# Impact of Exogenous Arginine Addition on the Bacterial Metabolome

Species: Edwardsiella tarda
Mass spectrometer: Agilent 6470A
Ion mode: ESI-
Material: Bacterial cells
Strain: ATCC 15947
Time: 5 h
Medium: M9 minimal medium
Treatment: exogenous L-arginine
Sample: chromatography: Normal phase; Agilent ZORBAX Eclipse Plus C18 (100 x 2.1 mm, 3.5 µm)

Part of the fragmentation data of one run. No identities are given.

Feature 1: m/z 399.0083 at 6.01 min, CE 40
78.9577 25
92.9279 10
92.9946 13
93.0333 22
94.9937 10
128.9959 13
137.0233 64
140.9948 24
167.0107 10
170.9868 9
178.9916 23
190.9923 37
192.9590 30
194.9853 11
199.1333 100
206.9867 25
210.9987 31
214.9926 23
219.0074 15
226.9931 26
228.9883 22
231.0060 32
234.9994 17
236.9490 10
246.9994 14
254.9881 19
266.9854 11
274.9967 23
290.9882 14
295.0076 15
298.9951 9
314.9857 9
338.9905 19
358.9944 15
367.1532 29
378.9986 21

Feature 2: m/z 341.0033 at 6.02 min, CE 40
93.0333 17
116.9947 3
137.0233 77
138.0263 3
159.0056 4
164.9956 4
166.9914 6
180.9890 3
185.0010 4
192.9901 3
194.9872 3
204.9920 4
205.0128 13
212.9966 4
214.9930 4
216.9889 100
217.9919 3
220.1696 8
224.9971 3
232.9835 4
236.9953 74
240.9900 6
252.9874 11
254.9875 6
257.0027 23
260.9763 4
272.9930 5
280.9812 13
298.9437 4
300.9893 15
320.9984 13
341.0023 30

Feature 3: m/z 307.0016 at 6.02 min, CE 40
68.9944 11
92.9945 46
94.9940 13
99.9243 13
102.9556 35
112.9841 12
116.9944 20
128.9953 15
132.9893 11
146.9865 10
152.9958 36
154.9918 25
158.9864 14
170.9868 13
173.0020 26
178.9921 11
180.9896 9
182.9866 15
190.9922 30
193.0083 10
194.9595 17
202.9926 20
206.9872 10
216.9886 35
218.9867 30
220.9839 10
222.9998 17
226.9918 16
238.9926 24
240.9886 13
242.9829 13
246.9808 14
247.0054 14
266.9856 100
286.9918 48
307.0018 73

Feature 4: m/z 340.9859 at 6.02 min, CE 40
68.9947 3
92.9949 3
93.0333 18
116.9272 4
137.0233 70
140.9950 3
159.0056 4
166.9918 7
185.0016 4
205.0131 12
212.9966 4
214.9921 3
216.9889 100
217.9927 3
220.2262 7
232.9839 4
236.9954 73
240.9912 5
252.9889 15
254.9875 6
257.0036 21
260.9791 5
272.9922 4
280.9811 13
298.9434 4
300.9905 16
320.9972 12

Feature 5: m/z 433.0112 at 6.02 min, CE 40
78.9585 9
92.9947 10
93.0334 35
116.9949 8
128.9950 12
135.0301 10
137.0231 100
140.9957 8
166.9919 9
178.9925 12
179.0118 16
190.9931 12
202.9923 19
214.9930 11
216.9893 15
218.9869 15
222.9984 17
228.9888 12
240.9883 67
250.9951 10
260.9965 17
266.9881 9
268.9823 52
276.9898 12
281.0042 10
288.9901 54
297.0392 14
304.9856 10
306.9821 9
308.9952 40
329.0027 33
349.0089 18
352.9862 10
372.9923 16
413.0077 16
433.0092 33

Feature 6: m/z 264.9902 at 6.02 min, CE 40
68.9944 3
92.9944 2
116.9947 8
118.9923 2
128.9946 10
132.9891 3
137.0228 4
140.9944 4
149.0005 3
154.9918 4
156.9894 8
161.0006 4
164.9947 3
166.9913 4
176.9957 13
178.9917 42
181.0070 6
184.9845 4
185.0016 5
188.9955 3
194.9870 7
197.0018 11
198.9983 3
201.0136 3
204.9902 18
205.0085 4
214.9922 3
216.9886 71
220.9753 4
224.9958 22
225.0161 4
236.9956 3
244.9817 65
245.0046 11
250.0718 3
264.9869 100

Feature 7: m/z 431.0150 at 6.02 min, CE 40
78.9578 77
92.9946 20
93.0335 27
116.9274 19
121.0278 14
128.9955 16
137.0231 57
140.9961 15
142.9922 14
159.0047 78
178.9919 19
188.9964 18
190.9919 42
193.0086 15
202.9917 44
211.0004 14
218.9872 45
222.9985 64
224.8093 14
226.9689 16
226.9925 100
238.9932 25
240.9894 42
243.0052 48
258.9985 16
263.0118 34
266.9886 42
268.9815 14
278.9856 22
286.9968 38
294.9807 39
306.9778 32
307.0091 15
330.9842 15
390.9944 15
411.0002 16

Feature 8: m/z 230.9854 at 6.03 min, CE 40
68.9945 16
91.0540 1
92.9944 3
99.9246 2
115.9196 1
116.9945 13
118.9915 3
130.9914 2
132.9895 2
140.9946 13
142.9915 2
143.0103 1
144.9898 2
154.9912 4
161.0016 3
162.9990 2
163.0392 3
166.9914 2
171.0056 4
180.9893 2
181.0076 2
182.9869 15
183.0054 2
186.9274 1
187.9408 2
190.9919 39
202.9927 2
210.9806 12
210.9986 31
211.0186 2
221.8531 3
230.9861 100

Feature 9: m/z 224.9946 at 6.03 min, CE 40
68.9944 6
92.9945 4
128.9949 5
130.9915 6
154.9915 10
156.9893 7
164.9951 6
176.9958 8
184.9841 4
185.0013 8
197.0023 3
204.9889 100
220.8314 4
224.9960 47

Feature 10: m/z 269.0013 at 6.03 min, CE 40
68.9947 4
92.9945 4
104.9944 4
108.9894 5
116.9945 22
132.9896 9
140.9948 8
152.9950 6
154.9915 16
161.0018 7
164.9963 7
168.9898 3
170.9868 5
172.8853 8
173.0014 5
178.9918 14
180.9895 9
182.9866 21
185.0021 7
188.9969 13
198.9637 6
198.9985 6
200.8802 9
200.9963 13
202.9928 4
204.9889 14
207.1015 3
209.0026 12
220.9824 10
221.0031 4
223.9729 4
225.1486 11
228.9885 100
240.9885 13
248.9984 69
269.0049 42

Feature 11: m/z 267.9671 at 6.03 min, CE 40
71.0491 5
87.9240 4
93.0333 6
116.9947 7
137.0235 3
140.9950 4
148.9685 6
154.9917 7
163.9557 4
164.9638 4
178.9916 5
179.9949 7
181.9657 10
182.9870 6
192.9586 58
197.9615 100
199.9777 12
200.8801 5
204.9883 4
207.9908 6
208.9531 6
209.0029 4
209.9611 5
217.9930 4
220.1867 5
220.2113 5
220.9821 4
221.9799 8
222.9695 55
223.9769 37
227.9965 11
228.9883 30
240.9891 5
248.0034 6
248.9984 23
267.9656 6

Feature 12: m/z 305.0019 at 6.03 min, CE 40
92.9946 12
93.0333 10
116.9946 16
128.9945 13
137.0236 11
140.9944 21
146.9599 16
154.9914 56
161.0009 33
174.9551 27
176.9958 15
178.9918 52
181.0073 40
188.9965 11
190.9929 11
192.9886 34
194.9858 14
197.0022 17
201.0139 26
204.9909 10
214.9933 11
216.9888 77
218.9867 10
220.9832 46
224.9967 25
228.9898 11
236.9958 16
240.9883 18
244.9817 71
245.0051 16
256.9808 21
264.9875 78
270.9402 25
284.9976 32
286.9720 100
287.9737 10

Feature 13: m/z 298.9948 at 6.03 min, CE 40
79.9561 100
82.9596 6
98.9545 45

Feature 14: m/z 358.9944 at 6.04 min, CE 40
92.9944 16
115.9199 6
116.9945 8
128.9956 8
166.9924 6
178.9919 9
186.9985 8
190.9921 7
202.9926 11
204.9894 8
206.9862 7
207.0057 6
210.9992 7
214.9917 6
215.0127 7
219.1862 21
222.9995 7
226.9939 7
230.9843 12
240.9904 7
242.9871 6
246.9999 6
250.9934 20
252.9888 6
254.9855 100
255.0135 6
268.9427 13
271.0020 7
274.9924 27
278.9839 14
290.9826 16
298.9930 13
318.9848 18
338.9845 23
342.9611 23
358.9912 92

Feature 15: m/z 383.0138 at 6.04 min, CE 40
92.9945 11
93.0335 12
116.9949 17
128.9952 11
137.0233 20
140.9952 16
152.9956 13
154.9917 10
166.9921 12
171.0061 10
178.9922 10
188.9958 10
190.9917 63
204.9887 10
210.9982 41
214.9929 12
216.9896 12
218.9865 58
219.1510 31
226.9937 14
228.9887 17
231.0060 25
238.9930 100
246.9999 12
254.9878 16
256.9841 14
259.0002 79
266.9871 14
274.9945 12
279.0095 46
299.0160 24
302.9844 20
319.0186 15
322.9942 17
342.9866 17
362.9871 25

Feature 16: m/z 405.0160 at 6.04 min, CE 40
92.9943 6
116.9275 4
135.0299 4
152.9957 4
164.9951 5
188.9957 4
190.9917 8
192.9896 5
193.0082 5
200.8804 5
204.9879 4
210.9985 4
212.9957 4
216.9897 4
228.9893 5
230.9863 4
233.0027 5
238.9916 5
240.9889 100
252.9883 4
254.9862 7
260.9958 48
268.9828 4
276.9883 5
278.9843 4
281.0031 39
284.9777 5
301.0092 19
304.9861 7
316.9846 7
321.0133 8
324.9919 10
344.9956 8
364.9960 7
385.0042 12
405.0117 26

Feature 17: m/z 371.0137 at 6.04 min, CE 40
68.9946 38
92.9946 41
116.9947 49
128.9954 50
140.9950 43
152.9962 49
154.9916 29
166.9920 28
170.9861 27
173.0013 27
176.9954 41
178.9919 95
190.9934 29
194.9872 33
197.0027 32
198.9982 44
206.9870 71
214.9929 44
216.9890 100
219.0062 28
226.9929 78
235.9265 28
242.9868 53
244.9839 34
246.9993 73
254.9862 26
262.9939 47
264.9899 35
266.9867 69
284.9764 44
286.9916 33
290.9891 44
302.9881 53
310.9939 43
330.9874 57
350.9877 70

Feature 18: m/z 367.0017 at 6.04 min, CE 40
68.9946 12
92.9944 13
116.9943 14
128.9947 23
137.0224 10
152.9956 12
166.9922 15
178.9919 36
190.9927 12
194.9867 29
198.9982 24
199.1336 20
202.9922 46
214.9926 21
216.9891 27
218.9865 13
219.0054 16
222.9806 12
223.0007 43
234.9994 10
238.9929 17
240.9883 26
242.9859 17
243.0060 22
250.9929 14
262.9936 17
263.0137 16
266.9883 17
278.9849 23
286.9938 17
298.9426 100
303.0079 13
306.9837 27
326.9845 34
346.9942 20
366.9973 62

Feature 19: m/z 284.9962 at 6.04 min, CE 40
68.9944 5
92.9947 7
108.9890 6
115.9197 6
116.9947 10
128.9947 14
136.9843 5
140.9947 11
146.9862 5
154.9913 9
159.0048 5
161.0011 12
166.9919 9
168.9904 6
176.9951 12
178.9918 68
181.0076 11
183.9120 6
188.9962 5
194.9864 14
197.0020 14
198.9983 10
201.0138 7
204.9906 9
205.0092 5
210.9545 6
214.9916 5
216.9886 100
220.0242 10
224.9962 16
236.9967 11
244.9824 95
256.9831 9
264.9888 98
266.9634 10
268.9427 45

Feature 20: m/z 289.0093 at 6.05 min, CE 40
68.9947 7
92.9945 10
93.0145 6
116.9946 14
128.9952 5
130.9923 4
132.9897 5
140.9950 4
152.9952 8
154.9916 17
164.9958 8
170.9865 5
173.0016 8
178.9922 15
180.9902 9
182.9866 13
185.0022 7
188.9964 7
192.9800 17
194.9971 7
198.9991 7
200.9962 18
202.9911 10
204.9890 37
205.0084 5
209.0025 8
218.9862 6
220.9772 41
221.0030 8
221.9460 5
224.9943 10
228.9886 100
240.9883 42
248.9970 77
268.9839 36
269.0127 20

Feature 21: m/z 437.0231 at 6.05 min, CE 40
68.9945 7
92.9944 8
137.0232 9
164.9257 8
192.9889 8
197.0025 6
205.0085 8
216.9893 16
222.9982 9
224.9959 6
229.0097 6
236.9965 6
252.9892 42
264.9889 8
266.9862 16
268.2348 7
268.9442 7
270.9221 35
272.9947 33
284.9729 6
288.9888 6
293.0036 21
313.0070 16
332.9761 8
333.0165 8
336.9908 9
344.9418 7
356.9828 7
376.9964 7
396.9957 7
402.9295 15
417.0053 8
418.9588 100
419.0171 7
419.9603 14
437.0168 33

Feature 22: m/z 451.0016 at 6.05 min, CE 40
78.9578 38
86.9859 22
112.9847 18
116.9942 17
128.9957 16
137.0234 22
152.9949 17
178.9934 22
179.0114 17
186.9988 17
190.9926 21
207.0054 20
218.8223 91
218.9862 24
221.1546 26
222.1576 31
226.9921 20
227.1149 39
228.1167 19
228.9898 17
238.9921 29
240.9887 78
246.9996 34
252.9877 17
256.9832 25
278.9854 69
281.0048 19
287.0111 29
298.9917 21
306.9823 100
307.0181 17
326.9873 46
346.9942 46
418.9621 46
431.0030 17
432.9802 26

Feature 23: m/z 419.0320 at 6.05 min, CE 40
68.9944 18
92.9945 29
94.9929 17
116.9270 18
116.9947 18
137.0229 30
154.9911 18
178.9915 33
186.9986 24
198.9995 17
202.9928 19
206.9856 17
214.9926 89
216.9895 48
226.9920 22
228.9890 86
234.9990 95
244.9830 29
248.9957 27
252.9883 18
255.0064 82
264.9902 26
266.9846 100
270.9226 29
275.0160 64
278.9866 19
290.9882 20
294.9808 86
295.0172 43
302.9846 21
314.9834 70
318.9866 18
334.9936 30
358.9970 22
399.0252 19
402.9286 25

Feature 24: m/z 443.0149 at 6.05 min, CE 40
68.9947 39
93.0337 42
102.9556 60
108.9891 48
112.9847 46
137.0235 68
159.0063 38
164.9967 41
180.9896 38
190.9922 46
198.9988 38
202.9921 99
205.0096 35
210.9985 39
211.0194 37
214.9920 49
219.0068 53
222.9998 51
228.9878 39
230.9867 61
234.9987 71
238.9907 35
239.0139 46
240.9891 71
250.9943 100
252.9880 35
266.9870 45
268.9842 60
271.0014 55
278.9885 51
298.9945 76
322.9966 35
339.0082 65
342.9825 38
362.9987 36
382.9966 39

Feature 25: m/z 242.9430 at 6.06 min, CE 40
68.9943 4
92.9945 20
116.9945 15
118.9651 17
128.9948 14
130.9909 5
146.9600 71
152.9944 3
154.9916 5
156.9895 5
166.9917 12
174.9551 100
174.9982 3
176.9944 3
182.9862 10
183.0046 5
194.9871 27
202.9922 35
203.0117 6
214.9925 6
222.9800 18
222.9981 28

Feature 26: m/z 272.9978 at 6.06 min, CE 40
68.9944 7
92.9945 31
93.0332 27
108.9890 6
116.9945 35
128.9946 15
137.0232 98
140.9949 11
142.9913 22
149.0011 15
156.9888 6
161.0006 8
164.9946 11
166.9917 36
169.0072 31
178.9917 13
180.9893 11
182.9857 8
185.0002 19
186.9989 11
189.0128 16
192.9895 12
202.9911 9
204.9880 51
205.0089 25
206.9857 8
208.9832 18
212.9968 29
214.9914 6
216.9882 10
224.9958 9
232.9826 100
233.0033 22
244.9824 12
252.9872 84
272.9949 98

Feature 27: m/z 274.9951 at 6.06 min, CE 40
68.9944 14
90.9989 5
92.9943 25
116.9948 6
120.9895 8
128.9946 6
131.0490 19
138.9093 10
140.9946 16
142.9914 16
156.9202 9
161.0017 5
162.9984 5
164.9956 5
166.9926 7
170.9865 6
176.9964 5
178.9912 21
188.9957 5
190.9928 9
194.9868 11
204.9903 5
206.8970 30
206.9867 25
207.0651 20
210.9987 9
214.9930 31
215.0127 6
219.2154 10
226.9930 18
231.0062 4
234.9803 14
235.0032 23
246.9988 4
254.9839 100
274.9911 80

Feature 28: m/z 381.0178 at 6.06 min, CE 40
78.9580 29
92.9944 36
116.9270 32
116.9947 29
140.9948 45
152.9954 42
161.0009 39
173.0008 67
176.9953 28
178.9920 50
182.9872 29
188.9961 76
190.9917 51
193.0076 67
197.0018 35
206.9864 32
209.0018 45
213.0139 43
216.9886 65
217.0100 28
220.1072 73
228.9881 92
236.9960 41
244.9831 28
248.9954 36
252.9884 91
256.9796 100
264.9895 44
276.9871 82
280.9839 49
292.9855 45
296.9972 54
300.9886 57
320.9919 52
340.9848 69
361.0045 52

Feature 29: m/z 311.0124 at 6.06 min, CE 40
68.9946 7
92.9945 13
112.9843 4
116.9947 6
118.9652 7
140.9949 4
146.9600 48
149.0234 5
162.9990 5
164.9954 7
166.9924 4
174.9551 100
176.9972 8
178.9923 12
183.0055 4
194.9866 8
202.9921 24
204.9891 10
214.9924 5
216.9890 7
219.9405 7
222.9792 4
223.0013 12
226.9931 5
230.9858 16
240.9889 6
242.9427 7
242.9836 10
244.9837 5
247.0001 5
250.9932 29
262.9907 7
270.9774 4
271.0041 19
290.9883 26
291.0096 8

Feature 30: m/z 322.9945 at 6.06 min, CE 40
92.9943 15
116.9269 6
116.9947 7
128.9948 9
130.9915 7
154.9911 13
166.9922 14
176.9953 8
178.9916 100
190.9918 7
192.9889 20
194.9866 11
195.0064 8
197.0023 7
198.9982 88
206.9864 8
214.9921 26
216.9887 48
219.0047 91
220.8876 10
222.9811 10
223.0008 6
226.9934 7
232.9836 7
235.0014 18
236.9958 9
239.0122 39
242.9860 30
254.9830 20
256.9847 8
259.0194 7
262.9932 39
282.9810 45
283.0047 22
302.9883 31
303.0082 22
